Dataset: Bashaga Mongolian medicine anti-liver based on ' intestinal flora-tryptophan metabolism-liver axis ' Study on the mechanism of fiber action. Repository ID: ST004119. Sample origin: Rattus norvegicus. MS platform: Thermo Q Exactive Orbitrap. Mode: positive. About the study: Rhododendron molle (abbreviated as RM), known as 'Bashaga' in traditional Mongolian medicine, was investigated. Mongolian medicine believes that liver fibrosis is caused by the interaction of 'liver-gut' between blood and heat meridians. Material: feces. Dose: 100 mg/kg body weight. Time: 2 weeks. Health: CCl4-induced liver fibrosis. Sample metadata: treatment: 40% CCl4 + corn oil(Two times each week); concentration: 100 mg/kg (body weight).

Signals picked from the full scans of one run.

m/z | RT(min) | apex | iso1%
144.1020 | 2.48 | 9.4e5 | -
218.1387 | 2.48 | 9.2e5 | -
112.0509 | 2.48 | 9.0e5 | -
162.1125 | 2.48 | 8.9e5 | -
258.1084 | 2.48 | 8.2e5 | -
219.1340 | 2.48 | 7.8e5 | -
288.1440 | 2.48 | 7.5e5 | -
174.1126 | 2.48 | 7.1e5 | -
173.0922 | 2.48 | 6.8e5 | -
246.1084 | 2.48 | 6.7e5 | -
230.1135 | 2.48 | 6.7e5 | -
216.2071 | 2.48 | 6.6e5 | -
217.1547 | 2.48 | 6.2e5 | -
389.1916 | 2.48 | 6.1e5 | -
146.1540 | 2.48 | 6.0e5 | -
150.0775 | 2.48 | 6.0e5 | -
260.1605 | 2.48 | 5.9e5 | -
146.0925 | 2.48 | 5.9e5 | -
137.0592 | 2.48 | 5.7e5 | -
248.1492 | 2.48 | 5.6e5 | -
204.0438 | 2.48 | 5.5e5 | -
231.1703 | 2.48 | 5.3e5 | -
259.9852 | 2.48 | 5.2e5 | -
276.1554 | 2.48 | 4.8e5 | -
115.0506 | 2.48 | 4.6e5 | -
210.0761 | 2.48 | 4.5e5 | -
280.1390 | 2.48 | 4.3e5 | -
289.1394 | 2.48 | 4.3e5 | -
308.1273 | 2.48 | 4.1e5 | -
203.1026 | 2.48 | 3.9e5 | -
236.1493 | 2.48 | 3.9e5 | -
320.1450 | 2.48 | 3.8e5 | -
199.1191 | 2.48 | 3.4e5 | -
246.1442 | 2.48 | 3.4e5 | -
176.0918 | 2.48 | 3.4e5 | -
244.0928 | 2.48 | 3.2e5 | -
262.9849 | 2.48 | 3.1e5 | -
190.0169 | 2.48 | 2.9e5 | -
314.0692 | 2.48 | 2.8e5 | -
250.1287 | 2.48 | 2.5e5 | -
185.0921 | 2.48 | 2.5e5 | -
273.1444 | 2.48 | 2.3e5 | -
261.1444 | 2.48 | 2.3e5 | -
128.0820 | 2.48 | 2.1e5 | -
301.1505 | 2.48 | 2.1e5 | -
217.1183 | 2.48 | 1.9e5 | -
202.1075 | 2.48 | 1.9e5 | -
244.1292 | 2.48 | 1.8e5 | -
308.8997 | 2.48 | 1.7e5 | -
200.0918 | 2.48 | 1.6e5 | -
192.1231 | 2.48 | 1.6e5 | -
202.0708 | 2.48 | 1.6e5 | -
190.9638 | 2.48 | 1.5e5 | -
121.0287 | 2.48 | 1.5e5 | -
306.0270 | 2.48 | 1.4e5 | -
264.1441 | 2.51 | 1.6e6 | 14
204.1231 | 2.51 | 8.6e5 | -
128.0708 | 2.51 | 6.5e5 | -
234.1336 | 2.51 | 5.4e5 | -
211.1077 | 2.51 | 5.3e5 | -
154.0499 | 2.51 | 5.0e5 | -
347.0172 | 2.51 | 5.0e5 | -
158.1178 | 2.51 | 4.9e5 | -
222.0874 | 2.51 | 4.7e5 | -
315.1549 | 2.51 | 4.7e5 | -
307.1498 | 2.51 | 4.5e5 | -
233.1131 | 2.51 | 3.9e5 | -
157.0972 | 2.51 | 3.6e5 | -
306.1545 | 2.51 | 3.3e5 | -
270.1334 | 2.51 | 3.3e5 | -
160.0969 | 2.51 | 3.2e5 | -
245.1494 | 2.51 | 3.1e5 | -
317.0065 | 2.51 | 2.0e5 | -
148.0969 | 2.51 | 1.9e5 | -
232.0816 | 2.51 | 1.9e5 | -
196.0605 | 2.51 | 1.8e5 | -
260.1495 | 2.51 | 1.6e5 | -
241.1183 | 2.51 | 1.5e5 | -
212.0554 | 2.51 | 1.5e5 | -
278.9811 | 2.55 | 1.8e6 | -
246.1336 | 2.55 | 1.7e6 | -
207.9804 | 2.55 | 1.2e6 | -
253.9857 | 2.55 | 7.0e5 | -
210.9640 | 2.55 | 6.7e5 | -
312.8838 | 2.55 | 5.7e5 | -
229.9620 | 2.55 | 5.7e5 | -
330.8943 | 2.55 | 3.7e5 | -
263.1600 | 2.55 | 3.4e5 | -
241.1294 | 2.55 | 2.8e5 | -
182.9692 | 2.55 | 2.2e5 | -
266.9941 | 2.55 | 2.0e5 | -
353.0164 | 2.55 | 2.0e5 | -
301.8918 | 2.55 | 1.9e5 | -
156.1021 | 2.55 | 1.7e5 | -
166.9537 | 2.55 | 1.7e5 | -
146.0813 | 2.55 | 1.4e5 | -
199.1805 | 2.55 | 1.4e5 | -
154.0612 | 2.58 | 1.1e6 | -
283.1400 | 2.58 | 4.5e5 | -
353.2070 | 2.58 | 2.4e5 | -
249.0066 | 2.58 | 2.1e5 | -
104.0533 | 2.62 | 1.6e6 | -
249.1443 | 2.62 | 3.2e5 | -
249.9830 | 2.62 | 2.9e5 | -
102.0555 | 2.62 | 2.1e5 | -
277.1393 | 2.65 | 1.0e6 | -
168.1132 | 2.65 | 8.1e5 | -
244.9855 | 2.65 | 7.5e5 | -
145.0607 | 2.65 | 3.0e5 | -
125.0366 | 2.65 | 2.4e5 | -
337.1593 | 2.65 | 2.0e5 | -
226.9751 | 2.65 | 1.7e5 | -
140.0343 | 2.65 | 1.3e5 | -
126.9722 | 2.69 | 1.3e6 | -
223.9884 | 2.69 | 9.6e5 | -
121.0400 | 2.69 | 9.0e5 | -
125.9644 | 2.69 | 7.7e5 | -
185.9486 | 2.69 | 2.3e5 | -
203.9590 | 2.69 | 2.3e5 | -
139.9822 | 2.69 | 1.8e5 | -
287.8887 | 2.72 | 1.9e6 | -
140.9514 | 2.72 | 1.5e6 | -
186.9563 | 2.72 | 7.6e5 | -
141.9645 | 2.72 | 7.5e5 | -
141.9530 | 2.72 | 6.9e5 | -
118.1230 | 2.72 | 6.7e5 | -
176.9719 | 2.72 | 6.5e5 | -
186.9810 | 2.72 | 6.2e5 | -
173.9848 | 2.72 | 3.7e5 | -
188.0918 | 2.79 | 2.2e6 | -
200.1030 | 2.79 | 2.2e6 | -
250.1551 | 2.79 | 2.1e6 | -
187.1078 | 2.79 | 2.0e6 | -
138.0430 | 2.79 | 1.9e6 | -
126.0916 | 2.79 | 1.8e6 | -
329.1706 | 2.79 | 1.8e6 | -
112.0509 | 2.79 | 1.8e6 | -
272.1241 | 2.79 | 1.7e6 | -
146.1176 | 2.79 | 1.7e6 | -
144.1020 | 2.79 | 1.7e6 | -
248.1493 | 2.79 | 1.6e6 | -
297.1446 | 2.79 | 1.6e6 | -
234.1336 | 2.79 | 1.6e6 | -
143.1180 | 2.79 | 1.6e6 | -
203.1392 | 2.79 | 1.5e6 | -
190.1075 | 2.79 | 1.5e6 | -
217.1183 | 2.79 | 1.4e6 | -
218.0847 | 2.79 | 1.4e6 | -
110.0353 | 2.79 | 1.4e6 | -
304.1504 | 2.79 | 1.4e6 | -
202.1187 | 2.79 | 1.3e6 | -
291.1550 | 2.79 | 1.3e6 | -
283.1289 | 2.79 | 1.3e6 | -
243.1340 | 2.79 | 1.3e6 | -
236.9705 | 2.79 | 1.3e6 | -
268.0928 | 2.79 | 1.2e6 | -
174.0762 | 2.79 | 1.2e6 | -
152.0707 | 2.79 | 1.1e6 | -
286.1287 | 2.79 | 1.1e6 | -
171.1128 | 2.79 | 1.1e6 | -
116.0710 | 2.79 | 1.1e6 | -
289.1394 | 2.79 | 1.1e6 | -
174.1126 | 2.79 | 1.1e6 | -
248.1241 | 2.79 | 1.0e6 | -
231.1340 | 2.79 | 1.0e6 | -
169.0357 | 2.79 | 1.0e6 | -
303.1186 | 2.79 | 1.0e6 | -
259.9852 | 2.79 | 9.9e5 | -
199.1078 | 2.79 | 9.8e5 | -
224.0917 | 2.79 | 9.8e5 | -
186.1126 | 2.79 | 9.6e5 | -
244.1181 | 2.79 | 9.5e5 | -
236.1128 | 2.79 | 9.4e5 | -
181.0973 | 2.79 | 9.3e5 | -
242.1016 | 2.79 | 9.2e5 | -
276.1341 | 2.79 | 9.0e5 | -
150.0776 | 2.79 | 9.0e5 | -
223.1078 | 2.79 | 9.0e5 | -
262.1285 | 2.79 | 8.8e5 | -
201.1234 | 2.79 | 8.5e5 | -
215.1026 | 2.79 | 8.5e5 | -
162.0761 | 2.79 | 8.5e5 | -
186.1237 | 2.79 | 8.4e5 | -
188.1282 | 2.79 | 8.4e5 | -
200.1282 | 2.79 | 8.3e5 | -
250.1649 | 2.79 | 8.3e5 | -
271.1402 | 2.79 | 8.2e5 | -
156.0768 | 2.79 | 8.0e5 | -
114.0553 | 2.79 | 8.0e5 | -
245.1133 | 2.79 | 7.9e5 | -
128.0708 | 2.79 | 7.7e5 | -
275.1239 | 2.79 | 7.6e5 | -
278.1246 | 2.79 | 7.5e5 | -
234.0980 | 2.79 | 7.2e5 | -
268.1543 | 2.79 | 7.1e5 | -
254.1135 | 2.79 | 6.9e5 | -
228.0979 | 2.79 | 6.8e5 | -
247.1652 | 2.79 | 6.7e5 | -
275.1601 | 2.79 | 6.6e5 | -
226.0710 | 2.79 | 6.5e5 | -
316.1504 | 2.79 | 6.4e5 | -
291.1377 | 2.79 | 6.4e5 | -
218.1024 | 2.79 | 6.2e5 | -
302.1347 | 2.79 | 6.1e5 | -
216.1232 | 2.79 | 6.0e5 | -
305.1344 | 2.79 | 5.9e5 | -
363.1399 | 2.79 | 5.6e5 | -
231.0974 | 2.79 | 5.5e5 | -
319.1500 | 2.79 | 5.4e5 | -
150.0553 | 2.79 | 5.4e5 | -
201.0871 | 2.79 | 5.1e5 | -
269.1608 | 2.79 | 5.1e5 | -
320.1451 | 2.79 | 5.1e5 | -
266.0883 | 2.79 | 5.0e5 | -
238.0709 | 2.79 | 5.0e5 | -
268.1294 | 2.79 | 4.8e5 | -
318.1547 | 2.79 | 4.8e5 | -
282.1199 | 2.79 | 4.8e5 | -
222.0873 | 2.79 | 4.8e5 | -
175.1191 | 2.79 | 4.8e5 | -
270.0972 | 2.79 | 4.8e5 | -
317.1707 | 2.79 | 4.6e5 | -
213.0871 | 2.79 | 4.3e5 | -
333.1653 | 2.79 | 4.0e5 | -
125.0712 | 2.79 | 3.9e5 | -
246.1814 | 2.79 | 3.8e5 | -
243.1704 | 2.79 | 3.7e5 | -
298.1397 | 2.79 | 3.7e5 | -
157.0972 | 2.79 | 3.7e5 | -
198.0875 | 2.79 | 3.5e5 | -
238.1186 | 2.79 | 2.7e5 | -
267.1340 | 2.82 | 1.9e6 | -
227.1390 | 2.82 | 1.8e6 | -
274.1033 | 2.82 | 1.7e6 | -
172.1081 | 2.82 | 1.7e6 | -
212.0918 | 2.82 | 1.6e6 | -
202.1439 | 2.82 | 1.5e6 | -
257.1132 | 2.82 | 1.5e6 | -
257.1496 | 2.82 | 1.5e6 | -
244.1293 | 2.82 | 1.3e6 | -
268.1040 | 2.82 | 1.3e6 | -
260.1968 | 2.82 | 1.2e6 | -
213.1235 | 2.82 | 1.2e6 | -
286.1399 | 2.82 | 1.2e6 | -
274.1398 | 2.82 | 1.2e6 | -
227.1027 | 2.82 | 1.2e6 | -
259.1289 | 2.82 | 1.1e6 | -
273.1444 | 2.82 | 1.1e6 | -
246.1447 | 2.82 | 1.0e6 | -
226.1186 | 2.82 | 1.0e6 | -
256.1180 | 2.82 | 9.5e5 | -
342.1658 | 2.82 | 9.3e5 | -
198.0762 | 2.82 | 9.2e5 | -
126.0552 | 2.82 | 8.8e5 | -
282.1334 | 2.82 | 8.4e5 | -
315.1549 | 2.82 | 7.7e5 | -
219.1339 | 2.82 | 7.7e5 | -
300.1445 | 2.82 | 7.5e5 | -
497.1976 | 2.82 | 7.0e5 | -
314.1709 | 2.82 | 6.9e5 | -
371.1814 | 2.82 | 6.7e5 | -
288.1555 | 2.82 | 6.3e5 | -
240.0865 | 2.82 | 6.0e5 | -
324.1915 | 2.82 | 5.8e5 | -
197.0923 | 2.82 | 5.7e5 | -
394.0432 | 2.82 | 5.6e5 | -
127.5971 | 2.82 | 5.6e5 | -
272.1604 | 2.82 | 5.3e5 | -
147.1128 | 2.82 | 4.9e5 | -
446.1790 | 2.82 | 4.8e5 | -
268.1179 | 2.82 | 4.6e5 | -
232.1181 | 2.82 | 4.4e5 | -
187.1443 | 2.82 | 4.2e5 | -
214.1439 | 2.82 | 4.1e5 | -
282.1449 | 2.82 | 4.1e5 | -
172.0969 | 2.82 | 4.1e5 | -
185.0922 | 2.82 | 4.0e5 | -
357.1656 | 2.82 | 3.7e5 | -
327.1548 | 2.82 | 3.6e5 | -
294.1449 | 2.82 | 3.4e5 | -
168.1020 | 2.82 | 3.3e5 | -
255.0975 | 2.82 | 3.1e5 | -
343.1496 | 2.82 | 2.8e5 | -
129.0548 | 2.82 | 2.1e5 | -
224.1281 | 2.86 | 1.9e6 | -
167.1180 | 2.86 | 1.7e6 | -
300.1917 | 2.86 | 1.7e6 | -
225.1234 | 2.86 | 1.5e6 | -
190.1438 | 2.86 | 1.5e6 | -
245.1497 | 2.86 | 1.4e6 | -
285.1444 | 2.86 | 1.3e6 | -
313.1758 | 2.86 | 1.3e6 | -
229.1184 | 2.86 | 1.3e6 | -
216.1595 | 2.86 | 1.3e6 | -
194.1178 | 2.86 | 1.3e6 | -
137.1074 | 2.86 | 1.3e6 | -
194.0813 | 2.86 | 1.2e6 | -
151.0615 | 2.86 | 1.2e6 | -
354.2023 | 2.86 | 1.2e6 | -
214.1186 | 2.86 | 1.1e6 | -
211.1078 | 2.86 | 1.1e6 | -
218.1387 | 2.86 | 1.1e6 | -
212.1029 | 2.86 | 1.0e6 | -
262.1108 | 2.86 | 1.0e6 | -
121.0651 | 2.86 | 9.9e5 | -
253.0820 | 2.86 | 9.6e5 | -
252.1229 | 2.86 | 9.3e5 | -
240.1342 | 2.86 | 8.9e5 | -
237.1233 | 2.86 | 8.9e5 | -
244.2021 | 2.86 | 8.7e5 | -
195.1130 | 2.86 | 8.6e5 | -
242.1133 | 2.86 | 8.6e5 | -
182.1177 | 2.86 | 8.4e5 | -
239.1141 | 2.86 | 8.2e5 | -
221.1284 | 2.86 | 8.2e5 | -
298.1762 | 2.86 | 8.2e5 | -
230.1024 | 2.86 | 7.7e5 | -
241.1183 | 2.86 | 7.7e5 | -
287.1239 | 2.86 | 7.6e5 | -
238.1073 | 2.86 | 7.5e5 | -
183.1129 | 2.86 | 7.0e5 | -
303.1551 | 2.86 | 6.8e5 | -
270.1335 | 2.86 | 6.8e5 | -
260.1494 | 2.86 | 6.7e5 | -
270.1449 | 2.86 | 6.7e5 | -
269.1133 | 2.86 | 6.6e5 | -
342.1546 | 2.86 | 6.6e5 | -
287.1602 | 2.86 | 6.4e5 | -
271.1289 | 2.86 | 6.4e5 | -
316.1010 | 2.86 | 6.1e5 | -
256.1291 | 2.86 | 6.0e5 | -
341.1708 | 2.86 | 5.9e5 | -
296.1604 | 2.86 | 5.8e5 | -
127.0392 | 2.86 | 5.7e5 | -
300.1556 | 2.86 | 5.7e5 | -
258.1450 | 2.86 | 5.7e5 | -
310.1760 | 2.86 | 5.7e5 | -
208.0967 | 2.86 | 5.6e5 | -
216.1344 | 2.86 | 5.6e5 | -
207.1129 | 2.86 | 5.5e5 | -
211.1441 | 2.86 | 5.4e5 | -
239.1028 | 2.86 | 5.3e5 | -
340.1866 | 2.86 | 5.2e5 | -
210.0762 | 2.86 | 5.2e5 | -
265.1183 | 2.86 | 5.2e5 | -
346.1969 | 2.86 | 5.0e5 | -
309.1445 | 2.86 | 4.9e5 | -
301.1508 | 2.86 | 4.9e5 | -
353.1708 | 2.86 | 4.9e5 | -
182.0677 | 2.86 | 4.8e5 | -
284.1607 | 2.86 | 4.8e5 | -
325.1394 | 2.86 | 4.8e5 | -
301.1396 | 2.86 | 4.6e5 | -
299.1246 | 2.86 | 4.6e5 | -
142.0863 | 2.86 | 4.5e5 | -
285.1557 | 2.86 | 4.5e5 | -
326.1709 | 2.86 | 4.4e5 | -
373.1968 | 2.86 | 4.4e5 | -
129.1024 | 2.86 | 4.2e5 | -
167.0818 | 2.86 | 4.1e5 | -
312.1551 | 2.86 | 4.1e5 | -
193.0974 | 2.86 | 4.0e5 | -
312.1442 | 2.86 | 4.0e5 | -
399.1763 | 2.86 | 3.9e5 | -
330.1657 | 2.86 | 3.9e5 | -
369.1656 | 2.86 | 3.8e5 | -
138.0914 | 2.86 | 3.8e5 | -
111.0445 | 2.86 | 3.7e5 | -
328.1501 | 2.86 | 3.7e5 | -
344.1812 | 2.86 | 3.6e5 | -
160.0969 | 2.86 | 3.6e5 | -
228.1232 | 2.86 | 3.5e5 | -
114.0666 | 2.86 | 3.3e5 | -
280.1294 | 2.86 | 3.1e5 | -
311.1237 | 2.86 | 3.0e5 | -
236.1030 | 2.86 | 3.0e5 | -
122.0603 | 2.86 | 2.7e5 | -
124.0760 | 2.86 | 2.5e5 | -
237.0868 | 2.86 | 2.4e5 | -
117.0550 | 2.86 | 2.3e5 | -
217.1548 | 2.89 | 2.2e6 | -
180.1020 | 2.89 | 2.0e6 | -
148.0394 | 2.89 | 1.5e6 | -
251.1390 | 2.89 | 1.4e6 | -
160.0758 | 2.89 | 1.3e6 | -
228.1343 | 2.89 | 1.3e6 | -
169.0973 | 2.89 | 7.8e5 | -
253.1183 | 2.89 | 7.4e5 | -
264.1341 | 2.89 | 7.3e5 | -
343.1864 | 2.89 | 6.5e5 | -
154.0863 | 2.89 | 6.1e5 | -
318.1657 | 2.89 | 5.7e5 | -
327.1915 | 2.89 | 5.4e5 | -
185.1285 | 2.89 | 5.0e5 | -
313.1393 | 2.89 | 4.7e5 | -
278.1501 | 2.89 | 4.3e5 | -
259.1652 | 2.89 | 4.3e5 | -
294.1811 | 2.89 | 3.7e5 | -
339.1551 | 2.89 | 3.7e5 | -
216.0869 | 2.89 | 3.2e5 | -
